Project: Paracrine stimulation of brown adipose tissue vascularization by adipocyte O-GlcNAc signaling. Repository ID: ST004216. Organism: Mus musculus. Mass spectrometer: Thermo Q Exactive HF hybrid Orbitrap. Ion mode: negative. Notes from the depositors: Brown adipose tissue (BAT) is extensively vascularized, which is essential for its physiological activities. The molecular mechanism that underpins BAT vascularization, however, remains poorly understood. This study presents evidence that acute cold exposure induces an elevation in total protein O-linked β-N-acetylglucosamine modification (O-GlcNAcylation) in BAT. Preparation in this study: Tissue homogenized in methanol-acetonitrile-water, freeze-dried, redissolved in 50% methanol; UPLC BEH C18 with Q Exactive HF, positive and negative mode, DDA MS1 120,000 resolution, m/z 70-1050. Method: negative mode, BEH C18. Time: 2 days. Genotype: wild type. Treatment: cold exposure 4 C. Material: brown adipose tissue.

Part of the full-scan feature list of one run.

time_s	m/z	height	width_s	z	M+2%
303	249.0225	2.1e4	9	-	-
303	225.1131	1.8e4	8	-	-
303	597.3618	1.3e4	3	-	-
304	146.9615	5.1e4	7	-	-
304	122.0248	1.3e5	3	-	-
304	180.0667	4.2e4	3	-	-
305	119.9470	9.9e4	8	-	-
306	514.3240	1.5e4	3	-	-
307	116.0717	7.8e4	10	-	-
307	356.2190	2.1e4	3	-	-
307	214.1448	1.4e5	3	1	-
307	75.0087	8.9e4	6	-	-
307	247.9787	1.4e4	21	-	-
308	277.1555	3.8e4	3	1	-
308	121.0295	9.3e4	6	-	-
310	122.0248	1.4e5	6	-	-
310	75.0087	9.2e4	11	-	-
310	185.1183	3.0e4	4	-	-
310	231.1236	1.6e4	3	-	-
311	551.2307	1.4e4	3	-	-
311	668.3997	1.3e4	3	-	-
311	227.1288	2.4e4	5	-	-
311	524.2123	1.7e4	3	-	-
312	283.0833	1.9e4	5	-	-
312	375.1309	1.4e4	3	-	-
313	321.0437	1.8e5	3	1	4
313	133.0143	4.1e4	61	-	-
313	406.0213	2.1e4	3	-	-
313	165.0194	1.6e5	8	-	-
314	867.9440	2.1e4	3	2	-
314	276.0909	2.1e4	3	-	-
315	299.0957	9.5e4	3	1	-
315	911.4585	1.7e4	2	1	-
315	122.0248	1.3e5	2	-	-
316	116.0717	7.5e4	6	-	-
316	343.1220	4.5e4	3	1	-
318	125.0972	1.6e4	4	-	-
319	169.0871	7.9e4	3	1	-
319	102.9568	6.1e4	65	-	-
319	226.1448	1.5e4	4	-	-
